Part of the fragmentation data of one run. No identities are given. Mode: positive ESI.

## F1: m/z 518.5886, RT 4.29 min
231.113 / 100
260.197 / 96
259.107 / 24
242.186 / 18
261.199 / 16
232.116 / 15
147.114 / 10
407.263 / 9
243.170 / 9
372.192 / 9

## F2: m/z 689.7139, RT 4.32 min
467.260 / 100
439.266 / 97
354.177 / 86
586.333 / 35
614.329 / 35
468.264 / 28
440.269 / 24
297.156 / 21
336.167 / 20
587.337 / 15

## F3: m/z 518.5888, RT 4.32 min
260.196 / 100
231.114 / 72
467.264 / 28
261.202 / 21
259.108 / 20
232.119 / 19
242.186 / 17
244.132 / 16
147.114 / 15
407.261 / 14

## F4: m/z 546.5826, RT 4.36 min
271.176 / 100
226.120 / 47
175.119 / 45
231.113 / 34
229.122 / 33
305.160 / 33
325.155 / 28
270.144 / 27
504.285 / 26
350.167 / 24

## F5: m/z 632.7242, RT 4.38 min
354.177 / 100
439.266 / 98
467.260 / 91
297.156 / 32
336.166 / 31
468.263 / 20
355.181 / 20
440.268 / 20
382.245 / 12
410.241 / 12

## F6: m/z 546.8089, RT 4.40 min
261.160 / 100
289.154 / 64
233.165 / 54
271.175 / 38
262.162 / 35
235.108 / 33
350.170 / 33
263.104 / 25
260.159 / 25
185.162 / 22

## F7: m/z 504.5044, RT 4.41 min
245.092 / 100
173.093 / 59
320.160 / 52
185.128 / 43
246.096 / 23
260.197 / 22
321.162 / 19
211.145 / 18
183.149 / 14
486.272 / 14

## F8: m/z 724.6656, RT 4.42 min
365.193 / 100
348.167 / 92
627.324 / 67
360.192 / 62
609.313 / 56
564.297 / 53
445.219 / 50
504.282 / 50
245.129 / 42
226.156 / 40

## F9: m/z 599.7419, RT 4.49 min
369.176 / 100
397.170 / 95
268.165 / 29
482.260 / 29
284.088 / 28
370.180 / 26
398.173 / 22
597.370 / 19
381.249 / 18
203.140 / 15

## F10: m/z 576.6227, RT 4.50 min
261.123 / 100
360.191 / 70
197.128 / 41
413.276 / 39
233.129 / 34
296.196 / 32
459.259 / 32
262.128 / 19
169.135 / 14
217.156 / 14

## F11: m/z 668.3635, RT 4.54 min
244.130 / 100
326.244 / 61
213.160 / 43
666.394 / 43
425.311 / 23
343.198 / 19
197.128 / 16
245.132 / 11
327.248 / 10
185.167 / 10

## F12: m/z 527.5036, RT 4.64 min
249.099 / 100
221.104 / 40
396.165 / 22
328.225 / 11
279.171 / 9
368.170 / 8
222.106 / 6
250.102 / 6
509.243 / 5
285.134 / 5

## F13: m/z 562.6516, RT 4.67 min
187.108 / 100
334.176 / 44
229.119 / 33
188.112 / 18
201.123 / 15
217.134 / 14
245.128 / 13
376.187 / 13
335.179 / 9
398.188 / 8

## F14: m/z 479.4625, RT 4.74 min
235.108 / 100
263.102 / 48
217.155 / 21
236.111 / 15
264.106 / 14
233.166 / 12
219.147 / 6
218.154 / 6
362.175 / 5
162.093 / 5

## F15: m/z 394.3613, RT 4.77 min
235.108 / 100
218.081 / 14
236.111 / 13
263.103 / 8
189.103 / 8
279.171 / 7
217.098 / 4
239.104 / 3
347.664 / 3
176.071 / 2

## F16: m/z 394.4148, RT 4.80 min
235.108 / 100
236.110 / 14
201.124 / 10
189.103 / 9
218.081 / 8
378.242 / 5
279.169 / 5
263.102 / 4
237.114 / 4
217.098 / 3

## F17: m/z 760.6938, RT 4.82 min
534.336 / 100
175.118 / 86
758.369 / 76
441.305 / 74
459.222 / 72
501.265 / 70
229.154 / 59
757.401 / 59
404.227 / 58
312.188 / 55

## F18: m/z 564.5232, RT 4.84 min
465.213 / 100
368.160 / 72
233.129 / 72
261.123 / 65
197.129 / 39
466.216 / 34
360.191 / 17
369.163 / 16
205.098 / 15
234.132 / 15

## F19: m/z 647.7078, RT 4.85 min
388.185 / 100
260.160 / 90
473.274 / 48
249.160 / 47
389.189 / 26
501.269 / 22
423.222 / 19
277.155 / 17
360.190 / 15
261.164 / 13

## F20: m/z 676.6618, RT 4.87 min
426.198 / 100
341.109 / 83
454.193 / 47
427.200 / 24
223.108 / 14
342.112 / 14
408.188 / 12
455.194 / 11
313.113 / 8
601.258 / 6

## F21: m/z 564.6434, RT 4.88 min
233.129 / 100
465.212 / 93
261.124 / 72
368.161 / 58
197.129 / 56
466.216 / 27
360.192 / 26
205.098 / 20
169.135 / 18
369.162 / 14

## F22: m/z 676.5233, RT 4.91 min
426.198 / 100
341.109 / 85
454.192 / 63
427.200 / 25
223.107 / 19
342.113 / 17
408.183 / 13
455.194 / 12
428.199 / 11
321.178 / 11

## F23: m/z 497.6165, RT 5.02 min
217.133 / 100
245.128 / 36
253.118 / 32
235.108 / 25
332.160 / 17
218.136 / 16
207.113 / 14
254.121 / 10
382.175 / 10
246.132 / 9

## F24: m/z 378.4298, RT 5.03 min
219.150 / 100
231.169 / 28
220.152 / 21
247.144 / 12
229.156 / 10
217.136 / 6
185.166 / 4
232.172 / 4
201.122 / 4

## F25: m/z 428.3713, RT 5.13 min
235.108 / 100
236.110 / 17
218.081 / 15
166.087 / 10
313.155 / 8
189.103 / 7
217.097 / 5
263.102 / 5
237.112 / 4
176.070 / 4

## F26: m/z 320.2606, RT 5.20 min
256.096 / 100
218.082 / 87
188.034 / 86
200.071 / 31
284.092 / 29
246.076 / 28
206.046 / 23
228.102 / 23
189.038 / 21
228.066 / 20

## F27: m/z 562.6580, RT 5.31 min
300.192 / 100
235.108 / 25
301.195 / 17
169.097 / 17
263.103 / 12
247.111 / 11
360.155 / 8
203.139 / 5
304.134 / 5
259.108 / 5

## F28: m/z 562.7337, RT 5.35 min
300.192 / 100
235.108 / 34
169.098 / 18
301.195 / 18
203.140 / 15
263.102 / 14
360.157 / 11
236.111 / 8
282.182 / 7
465.215 / 7

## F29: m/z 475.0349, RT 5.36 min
229.155 / 100
219.150 / 14
245.129 / 13
230.158 / 13
376.222 / 9
217.134 / 8
211.144 / 7
283.144 / 7
246.133 / 6
183.150 / 5

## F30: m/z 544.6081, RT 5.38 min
173.093 / 100
320.161 / 47
197.129 / 13
225.123 / 9
217.134 / 9
174.096 / 8
245.127 / 7
321.164 / 7
475.289 / 6
198.132 / 5

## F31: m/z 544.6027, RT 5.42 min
173.093 / 100
320.160 / 45
197.130 / 28
245.129 / 13
174.095 / 12
217.133 / 12
526.256 / 9
225.124 / 8
475.291 / 8
298.176 / 8

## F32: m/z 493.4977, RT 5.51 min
235.108 / 100
263.103 / 70
231.171 / 29
236.112 / 14
217.134 / 14
264.108 / 9
362.170 / 7
232.172 / 7
245.130 / 6
218.082 / 5

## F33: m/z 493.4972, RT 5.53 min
235.108 / 100
263.103 / 70
231.171 / 22
187.145 / 16
215.140 / 15
217.134 / 11
279.171 / 10
219.149 / 10
236.111 / 10
317.149 / 9

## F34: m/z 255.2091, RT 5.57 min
199.075 / 100
227.070 / 78
237.054 / 43
181.066 / 34
228.074 / 16
200.078 / 15
171.082 / 8
226.063 / 7
182.071 / 6
225.054 / 5

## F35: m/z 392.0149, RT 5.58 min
233.165 / 100
234.168 / 32
245.186 / 30
255.066 / 11
197.165 / 9
169.168 / 8
166.089 / 6
261.158 / 6
199.074 / 6
225.159 / 6

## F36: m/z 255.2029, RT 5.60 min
199.076 / 100
227.070 / 77
237.055 / 41
181.065 / 30
200.079 / 13
171.081 / 10
228.075 / 10
238.059 / 9
209.060 / 7
182.068 / 6

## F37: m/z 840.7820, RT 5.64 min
497.238 / 100
344.120 / 36
498.240 / 33
424.146 / 32
332.159 / 21
675.271 / 21
245.128 / 19
588.239 / 18
571.213 / 18
611.279 / 15

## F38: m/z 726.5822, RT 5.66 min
497.240 / 100
230.077 / 49
245.129 / 42
327.130 / 33
332.159 / 33
217.134 / 31
498.242 / 27
479.227 / 22
446.203 / 20
561.229 / 19

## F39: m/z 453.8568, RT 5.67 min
229.155 / 100
342.238 / 34
211.144 / 33
183.150 / 19
230.159 / 17
245.186 / 16
197.129 / 11
251.153 / 10
324.229 / 9
343.242 / 7

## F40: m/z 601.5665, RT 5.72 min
376.223 / 100
323.134 / 94
217.134 / 67
245.128 / 42
278.113 / 38
377.224 / 35
442.206 / 34
295.140 / 32
279.170 / 30
425.183 / 24

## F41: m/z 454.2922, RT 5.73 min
227.176 / 100
229.153 / 23
342.238 / 18
199.181 / 15
228.179 / 14
279.208 / 10
183.151 / 9
211.143 / 9
166.125 / 7
324.228 / 6

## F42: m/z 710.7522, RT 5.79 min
464.287 / 100
492.281 / 67
379.197 / 52
465.289 / 28
351.203 / 27
591.349 / 23
493.284 / 19
563.354 / 16
240.171 / 11
592.352 / 9

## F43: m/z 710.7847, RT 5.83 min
464.286 / 100
492.281 / 75
227.176 / 67
379.197 / 46
465.289 / 30
351.203 / 28
493.283 / 21
591.349 / 17
240.171 / 16
380.203 / 15

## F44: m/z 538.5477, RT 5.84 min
328.223 / 100
308.161 / 44
197.129 / 41
169.134 / 25
329.226 / 18
231.170 / 18
228.135 / 12
234.123 / 12
314.207 / 12
309.162 / 12

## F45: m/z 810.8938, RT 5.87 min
435.197 / 100
582.265 / 72
417.187 / 38
336.129 / 34
407.202 / 29
554.271 / 27
376.221 / 23
583.268 / 23
229.155 / 22
436.200 / 17

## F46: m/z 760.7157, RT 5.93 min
482.235 / 100
362.171 / 91
461.239 / 71
465.208 / 47
613.331 / 35
483.237 / 31
215.103 / 21
350.182 / 19
574.323 / 17
363.173 / 17

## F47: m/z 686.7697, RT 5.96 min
328.222 / 100
385.243 / 86
268.166 / 69
211.145 / 42
569.270 / 35
274.120 / 32
240.171 / 28
386.247 / 26
359.133 / 22
668.341 / 22

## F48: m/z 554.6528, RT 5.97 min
342.238 / 100
211.144 / 65
183.150 / 40
343.241 / 27
245.186 / 24
229.155 / 16
324.227 / 10
185.165 / 8
213.159 / 8
310.211 / 7

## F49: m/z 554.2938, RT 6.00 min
342.238 / 100
211.144 / 59
183.150 / 44
229.155 / 33
343.242 / 24
310.211 / 17
245.186 / 17
213.159 / 16
277.119 / 14
185.165 / 12

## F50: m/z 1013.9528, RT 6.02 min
315.202 / 100
586.284 / 54
487.218 / 52
587.290 / 19
428.285 / 15
488.219 / 14
699.366 / 12
316.205 / 11
362.170 / 11
558.287 / 11

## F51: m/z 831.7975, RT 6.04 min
475.254 / 100
376.187 / 92
244.129 / 40
588.338 / 36
476.257 / 29
377.189 / 24
229.119 / 18
357.213 / 14
589.340 / 12
247.144 / 8

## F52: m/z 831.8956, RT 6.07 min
475.254 / 100
376.186 / 74
588.338 / 34
244.129 / 34
476.257 / 27
377.189 / 21
229.118 / 14
357.213 / 12
589.340 / 11
447.259 / 6

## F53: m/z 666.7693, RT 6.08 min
229.155 / 100
325.151 / 52
297.155 / 31
438.234 / 13
230.158 / 12
326.154 / 9
410.241 / 8
342.239 / 6
298.159 / 6
226.082 / 5

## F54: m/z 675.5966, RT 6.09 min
465.213 / 100
233.128 / 83
261.123 / 59
308.160 / 34
368.160 / 34
466.214 / 29
205.097 / 14
443.227 / 12
234.131 / 11
467.215 / 10

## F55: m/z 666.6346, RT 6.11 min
229.155 / 100
325.150 / 70
297.156 / 38
230.158 / 20
326.154 / 19
410.239 / 13
342.238 / 11
438.233 / 10
298.158 / 10
523.292 / 8

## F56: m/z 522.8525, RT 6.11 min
263.139 / 100
264.142 / 20
233.166 / 13
343.207 / 5
261.159 / 4
376.222 / 4
456.293 / 4
234.169 / 3
265.144 / 2
219.147 / 2

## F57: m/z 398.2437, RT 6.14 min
278.138 / 100
172.097 / 28
279.142 / 19
215.106 / 18
204.103 / 15
261.112 / 15
232.133 / 11
260.127 / 9
292.116 / 7
264.065 / 6

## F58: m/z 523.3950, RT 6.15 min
263.139 / 100
264.142 / 25
233.165 / 15
261.160 / 8
265.143 / 4
278.138 / 3
376.223 / 3
313.155 / 2

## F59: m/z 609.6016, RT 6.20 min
379.197 / 100
464.286 / 98
328.222 / 54
351.202 / 44
465.289 / 34
268.165 / 32
492.280 / 32
240.171 / 31
380.199 / 21
385.244 / 20

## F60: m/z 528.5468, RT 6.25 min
342.238 / 100
211.145 / 67
284.139 / 65
183.149 / 50
397.223 / 34
256.144 / 31
352.200 / 31
245.187 / 29
239.118 / 23
343.241 / 22

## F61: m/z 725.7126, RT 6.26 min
348.166 / 100
495.233 / 70
594.301 / 29
320.171 / 23
349.167 / 21
496.238 / 18
467.238 / 10
595.305 / 9
468.244 / 6
229.119 / 6

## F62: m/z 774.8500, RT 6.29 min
376.187 / 100
475.255 / 93
476.258 / 24
588.339 / 24
229.119 / 20
377.190 / 18
187.108 / 9
300.191 / 9
589.341 / 8
447.259 / 7

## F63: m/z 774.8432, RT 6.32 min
376.187 / 100
475.255 / 94
476.257 / 27
588.338 / 22
229.119 / 21
377.190 / 19
187.109 / 10
589.341 / 9
300.192 / 9
247.144 / 8

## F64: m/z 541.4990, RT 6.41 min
235.108 / 100
279.170 / 77
263.102 / 71
264.105 / 18
236.111 / 17
280.172 / 13
410.174 / 9
189.102 / 8
295.142 / 7
365.147 / 6

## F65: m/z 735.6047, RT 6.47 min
376.223 / 100
475.290 / 69
263.140 / 57
358.211 / 43
245.128 / 43
604.333 / 36
377.226 / 23
447.295 / 20
605.336 / 18
476.293 / 18

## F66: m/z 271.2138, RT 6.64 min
243.065 / 100
215.070 / 79
253.050 / 45
197.059 / 30
244.068 / 27
227.073 / 13
200.049 / 13
165.019 / 12

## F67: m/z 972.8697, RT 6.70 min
586.287 / 100
487.218 / 72
699.370 / 52
274.140 / 42
587.289 / 36
488.219 / 26
558.290 / 20
700.371 / 19
459.224 / 19
387.222 / 17

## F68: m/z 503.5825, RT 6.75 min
263.173 / 100
264.177 / 10
233.166 / 6
228.140 / 5
279.165 / 4
187.108 / 4
440.215 / 4
173.095 / 3
227.176 / 3

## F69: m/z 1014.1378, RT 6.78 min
615.276 / 100
468.208 / 92
714.344 / 91
586.285 / 46
715.347 / 44
316.150 / 43
616.278 / 43
487.218 / 40
827.428 / 39
587.288 / 33

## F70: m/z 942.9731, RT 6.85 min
586.286 / 100
487.218 / 85
244.129 / 42
699.370 / 39
587.289 / 31
488.221 / 22
459.223 / 18
357.213 / 17
558.290 / 17
700.373 / 15

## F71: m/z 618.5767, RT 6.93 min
356.159 / 100
217.134 / 74
245.129 / 43
360.192 / 42
339.165 / 26
357.163 / 26
475.233 / 20
361.194 / 14
263.140 / 13
503.228 / 13

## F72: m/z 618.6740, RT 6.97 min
356.160 / 100
245.129 / 63
217.134 / 63
360.192 / 54
263.139 / 26
357.163 / 23
475.233 / 22
246.132 / 13
218.137 / 12
259.106 / 12

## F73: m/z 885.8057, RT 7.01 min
586.286 / 100
487.217 / 75
459.222 / 42
558.290 / 35
699.368 / 33
587.288 / 29
340.150 / 25
488.221 / 22
300.192 / 16
700.373 / 15

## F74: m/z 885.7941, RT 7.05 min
586.286 / 100
487.217 / 98
558.290 / 62
699.368 / 51
459.222 / 39
587.287 / 36
488.219 / 31
700.372 / 29
340.149 / 22
300.192 / 17

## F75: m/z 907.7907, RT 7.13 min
885.472 / 100
886.475 / 70
487.218 / 38
586.283 / 26
887.477 / 18
681.394 / 18
443.240 / 16
699.370 / 15
836.415 / 14
587.286 / 12

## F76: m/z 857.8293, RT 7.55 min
342.238 / 100
330.165 / 35
343.242 / 30
312.154 / 29
516.243 / 23
528.316 / 19
211.144 / 16
517.250 / 12
488.248 / 12
159.092 / 11

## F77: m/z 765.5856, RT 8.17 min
293.132 / 100
293.097 / 73
236.110 / 64
585.221 / 31
311.107 / 30
567.210 / 29
294.135 / 17
294.101 / 16
237.114 / 15
380.163 / 13

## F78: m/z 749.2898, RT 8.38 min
293.132 / 100
236.111 / 68
277.103 / 53
569.226 / 41
294.135 / 17
382.179 / 15
570.229 / 12
278.105 / 10
237.113 / 9
364.169 / 7

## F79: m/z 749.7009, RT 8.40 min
293.132 / 100
236.111 / 75
277.103 / 50
569.226 / 37
294.135 / 16
382.178 / 16
295.115 / 12
237.113 / 12
570.230 / 12
508.209 / 10

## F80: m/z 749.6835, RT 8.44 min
293.132 / 100
236.111 / 65
277.103 / 38
569.227 / 36
294.134 / 19
237.113 / 18
382.179 / 14
570.230 / 13
295.115 / 11
364.168 / 10

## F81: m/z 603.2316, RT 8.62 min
236.111 / 100
293.098 / 55
293.132 / 41
237.115 / 17
294.136 / 11
265.135 / 9
294.102 / 8
567.211 / 7
585.219 / 7
238.110 / 7

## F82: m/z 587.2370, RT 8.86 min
236.110 / 100
277.103 / 41
293.132 / 27
216.050 / 15
237.114 / 11
278.105 / 8
295.115 / 8
294.136 / 6
259.093 / 6
295.122 / 5

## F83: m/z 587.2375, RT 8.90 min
236.111 / 100
277.102 / 45
293.131 / 43
237.114 / 23
294.135 / 13
265.138 / 10
569.223 / 8
238.108 / 7
172.062 / 5
278.107 / 5

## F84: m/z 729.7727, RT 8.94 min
430.233 / 100
331.165 / 99
332.168 / 28
431.235 / 27
187.107 / 23
543.317 / 15
300.192 / 12
402.241 / 8
432.236 / 7
544.321 / 7

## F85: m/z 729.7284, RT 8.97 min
430.233 / 100
331.165 / 83
431.235 / 21
543.315 / 19
187.108 / 17
332.168 / 16
300.193 / 9
402.237 / 8
432.239 / 6
303.171 / 4

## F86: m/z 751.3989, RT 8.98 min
751.399 / 100
680.362 / 9
681.371 / 5
207.114 / 4
431.237 / 4

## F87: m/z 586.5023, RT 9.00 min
236.110 / 100
293.131 / 44
293.097 / 16
237.114 / 12
277.102 / 12
294.135 / 9
238.105 / 5
216.050 / 4
259.092 / 4
294.103 / 4

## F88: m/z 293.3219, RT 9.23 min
236.111 / 100
237.114 / 11
265.137 / 8
208.117 / 3
238.107 / 3

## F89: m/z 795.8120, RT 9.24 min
293.132 / 100
236.111 / 83
398.174 / 24
380.163 / 21
294.135 / 20
237.114 / 15
295.128 / 6
399.177 / 5
381.167 / 4
238.107 / 4

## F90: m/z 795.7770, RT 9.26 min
293.131 / 100
236.111 / 76
398.175 / 41
294.135 / 21
380.163 / 20
237.113 / 12
399.177 / 11
295.129 / 6
238.108 / 5
400.170 / 4

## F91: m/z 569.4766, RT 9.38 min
236.111 / 100
277.104 / 35
293.132 / 35
237.113 / 25
294.135 / 6
216.052 / 6
551.217 / 6
265.137 / 4
389.164 / 4
259.095 / 4

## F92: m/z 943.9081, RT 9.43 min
441.372 / 100
423.362 / 80
442.375 / 35
424.365 / 31
599.393 / 18
405.349 / 8
600.398 / 8
329.283 / 7
443.375 / 7
221.189 / 7

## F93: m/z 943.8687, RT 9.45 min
441.372 / 100
423.361 / 91
424.365 / 39
442.375 / 32
305.087 / 21
599.395 / 18
405.351 / 17
203.179 / 14
600.396 / 11
406.356 / 9

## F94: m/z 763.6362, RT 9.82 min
293.131 / 100
236.110 / 98
382.179 / 39
237.114 / 17
294.136 / 12
383.181 / 12
238.107 / 10
295.128 / 6
404.161 / 6
384.170 / 5

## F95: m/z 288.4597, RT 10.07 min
270.279 / 100
271.281 / 21

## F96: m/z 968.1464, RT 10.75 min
474.321 / 100
456.309 / 58
457.296 / 41
475.324 / 31
458.297 / 18
931.593 / 11
438.299 / 11
439.282 / 11
949.600 / 10
287.162 / 9

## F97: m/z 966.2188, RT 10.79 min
474.322 / 100
456.311 / 59
475.324 / 30
457.313 / 16
438.299 / 11
476.327 / 5
439.300 / 4
360.216 / 3
378.227 / 3
394.309 / 3

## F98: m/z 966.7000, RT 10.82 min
474.321 / 100
456.310 / 58
475.324 / 29
457.314 / 17
438.299 / 12
476.326 / 6
439.301 / 4
360.216 / 4
378.226 / 3
458.316 / 3

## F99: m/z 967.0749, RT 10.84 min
474.321 / 100
456.310 / 53
475.324 / 31
457.313 / 19
438.299 / 12
476.327 / 6
439.290 / 4
439.299 / 4
378.225 / 3
360.215 / 3

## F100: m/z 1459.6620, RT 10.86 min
474.320 / 100
475.323 / 32
456.310 / 12
476.326 / 12
489.284 / 6
967.635 / 5
966.628 / 4
457.312 / 3
453.263 / 2
490.293 / 2

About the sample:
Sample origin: Sorangium cellulosum
MS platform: maXis 4G
Preparation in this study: Culture extracts (pools of three biological replicates) and medium blank extracts; LC-MS on maXis 4G qTOF, auto-MS2 versus SPL-MS2 acquisition.
Sample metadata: medium: H medium; method: auto-MS2; extract: culture extract; strain: So ceGT47
Project: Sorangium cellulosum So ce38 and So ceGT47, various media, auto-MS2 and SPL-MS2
